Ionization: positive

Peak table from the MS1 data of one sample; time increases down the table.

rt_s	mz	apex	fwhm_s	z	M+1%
896	297.090	1.5e1	6	-	-
898	186.983	1.2e1	9	-	-
898	102.505	9.1e0	7	-	-
898	137.966	6.1e0	4	-	-
898	812.142	3.0e0	10	-	-
900	100.962	9.1e0	5	-	-
902	149.932	1.6e1	10	-	-
902	341.896	5.1e0	7	-	-
903	282.277	2.1e1	14	-	-
903	236.168	1.0e1	21	-	-
903	102.006	5.1e0	7	-	-
904	172.985	1.1e1	8	-	-
905	119.955	1.1e1	9	-	-
905	528.400	1.0e1	11	-	-
906	391.277	1.8e1	14	-	-
906	111.522	1.0e1	12	-	-
906	128.031	7.1e0	8	-	-
907	746.544	1.4e1	5	-	-
907	270.266	9.1e0	9	-	-
907	394.349	8.1e0	9	-	-
908	284.911	1.5e1	12	-	-
908	108.904	9.8e0	10	-	-
908	137.964	8.1e0	9	-	-
909	149.936	2.1e1	11	-	-
909	171.149	1.3e1	6	-	-
909	108.514	1.2e1	23	-	-
909	102.510	1.0e1	19	-	-
910	241.885	1.8e1	8	-	-
911	112.516	4.8e0	9	-	-
912	135.970	2.0e1	31	-	-
912	109.515	7.1e0	16	-	-
912	619.435	7.1e0	10	-	-
912	100.355	5.1e0	6	-	-
913	100.956	1.2e1	11	-	-
913	158.962	1.0e1	6	-	-
913	174.984	6.1e0	9	-	-
913	708.492	3.0e0	12	-	-
914	427.374	1.9e1	9	-	-
914	156.992	6.8e0	6	-	-
914	187.922	5.1e0	5	-	-
915	482.834	1.2e1	10	-	-
915	153.129	1.1e1	7	-	-
915	483.411	6.1e0	7	-	-
915	335.277	5.1e0	8	-	-
916	778.525	1.3e1	12	-	-
916	172.990	1.2e1	9	-	-
916	228.197	1.1e1	10	-	-
916	103.959	1.0e1	17	-	-
916	421.350	8.1e0	6	-	-
917	927.248	2.0e1	21	1	85
917	521.144	1.8e1	4	-	-
917	102.091	1.7e1	16	-	-
917	149.021	1.2e1	12	-	-
917	540.450	1.1e1	18	-	-
917	424.366	5.1e0	8	-	-
918	482.407	1.6e1	7	-	-
918	396.327	1.1e1	4	-	-
918	315.818	8.1e0	9	-	-
918	575.408	6.1e0	13	-	-
918	128.954	5.1e0	9	-	-
919	408.366	9.9e0	11	-	-
921	715.192	1.8e1	7	-	-
921	528.422	1.2e1	11	-	-
921	807.210	6.1e0	9	-	-
922	672.523	1.1e1	6	-	-
923	223.993	1.5e1	9	-	-
923	270.277	1.1e1	9	-	-
923	112.968	1.1e1	19	-	-
923	341.905	8.1e0	8	-	-
923	509.397	6.1e0	11	-	-
924	244.885	1.3e1	21	-	-
924	103.954	1.1e1	8	-	-
924	111.520	1.0e1	10	-	-
924	791.222	1.0e1	7	-	-
924	142.097	5.8e0	11	-	-
925	172.984	1.7e1	13	-	-
925	769.577	9.1e0	7	-	-
925	394.333	6.2e0	9	-	-
925	609.668	3.0e0	6	-	-
926	747.578	1.2e1	16	-	-
926	158.965	9.1e0	6	-	-
926	615.478	9.1e0	9	-	-
926	102.127	8.7e0	7	-	-
926	118.957	6.1e0	10	-	-
927	537.154	1.8e1	12	-	-
927	284.912	1.5e1	17	-	-
927	670.550	6.1e0	9	-	-
927	686.541	6.1e0	10	-	-
929	137.963	8.1e0	16	-	-
929	223.056	5.1e0	6	-	-
929	236.938	3.0e0	6	-	-
930	417.361	6.1e0	6	-	-
930	355.066	4.1e0	8	-	-
931	170.095	1.7e1	32	-	-
931	100.959	1.0e1	10	-	-
931	445.319	6.1e0	7	-	-
932	113.962	1.8e1	14	-	-
932	103.959	1.0e1	9	-	-
932	108.906	1.0e1	20	-	-
932	106.906	1.0e1	36	-	-
934	702.527	2.1e1	20	-	-
934	401.289	8.1e0	4	-	-
934	108.516	8.1e0	15	-	-
934	391.810	2.3e0	10	-	-
935	282.276	2.1e1	14	-	-
935	183.962	6.1e0	12	-	-
935	542.420	5.1e0	5	-	-
936	113.968	1.6e1	12	-	-
936	716.198	1.4e1	12	-	-
936	773.505	1.0e1	7	-	-
937	141.957	1.5e1	14	-	-
937	122.078	7.1e0	13	-	-
937	575.404	7.1e0	6	-	-
938	322.288	8.1e0	7	-	-
938	114.964	6.1e0	7	-	-
939	485.407	1.9e1	10	-	-
939	144.985	1.4e1	15	-	-
940	537.164	1.8e1	13	-	-
940	144.988	1.7e1	6	-	-
940	429.397	1.1e1	8	-	-
941	133.975	1.7e1	17	-	-
941	106.907	1.5e1	7	-	-
941	486.409	1.2e1	6	-	-
941	228.191	9.1e0	4	-	-
941	112.957	5.7e0	7	-	-
942	794.573	1.8e1	9	-	-
942	538.163	1.6e1	15	-	-
942	102.126	1.1e1	5	-	-
942	146.980	1.1e1	6	-	-
943	615.491	1.2e1	7	-	-
943	149.024	1.2e1	17	-	-
944	655.266	1.4e1	11	-	-
944	392.294	1.3e1	10	-	-
944	611.178	1.3e1	10	-	-
944	156.988	5.1e0	10	-	-
944	410.349	5.1e0	9	-	-
945	223.989	1.2e1	21	-	-
946	128.030	7.1e0	13	-	-
947	395.226	2.1e1	5	-	-
947	171.150	1.2e1	24	-	-
947	283.273	1.1e1	13	-	-
947	153.126	7.2e0	7	-	-
947	112.086	6.1e0	9	-	-
947	396.215	6.1e0	6	-	-
948	715.195	1.8e1	9	-	-
948	406.321	1.6e1	12	-	-
948	335.266	9.1e0	9	-	-
948	672.536	7.1e0	12	-	-
949	170.099	2.1e1	18	-	-
949	396.331	1.4e1	8	-	-
949	807.234	5.1e0	9	-	-
949	424.367	5.1e0	5	-	-
949	188.971	4.1e0	12	-	-
950	141.954	7.7e0	5	-	-
951	136.023	1.4e1	6	-	-
951	184.987	1.3e1	9	-	-
951	142.097	1.0e1	13	-	-
951	363.257	7.1e0	8	-	-
952	928.253	1.3e1	8	-	-
952	199.176	5.2e0	10	-	-
952	412.314	4.1e0	7	-	-
953	610.186	1.6e1	32	-	-
953	482.826	1.2e1	8	-	-
953	236.168	1.1e1	12	-	-
953	102.129	9.1e0	8	-	-
953	207.157	7.2e0	6	-	-
954	291.257	9.1e0	14	-	-
955	539.163	6.1e0	16	-	-
955	142.994	4.1e0	6	-	-
956	932.622	1.5e1	12	-	-
956	112.085	9.1e0	6	-	-
956	240.892	5.3e0	7	-	-
956	124.089	5.1e0	16	-	-
957	328.276	9.1e0	13	-	-
957	410.353	8.1e0	8	-	-
957	439.372	6.0e0	5	-	-
958	115.967	2.0e1	20	-	-
958	526.425	1.9e1	14	-	-
958	932.648	1.6e1	8	-	-
958	146.980	7.9e0	12	-	-
958	674.510	4.1e0	10	-	-
960	228.195	2.0e1	20	-	-
960	172.988	6.1e0	15	-	-
960	586.467	3.0e0	8	-	-
961	440.362	1.4e1	8	-	-
961	622.292	1.4e1	12	-	-
961	575.402	5.1e0	8	-	-
961	728.595	4.1e0	7	-	-
962	427.375	1.4e1	16	-	-
962	538.167	1.3e1	19	-	-
962	256.260	1.0e1	15	-	-
962	108.910	1.0e1	6	-	-
962	270.282	9.1e0	8	-	-
962	659.507	8.1e0	8	-	-
962	571.438	7.1e0	8	-	-
963	182.965	1.7e1	4	-	-
963	614.471	1.4e1	13	-	-
963	140.993	1.3e1	8	-	-
963	117.958	1.1e1	13	-	-
964	199.185	8.1e0	8	-	-
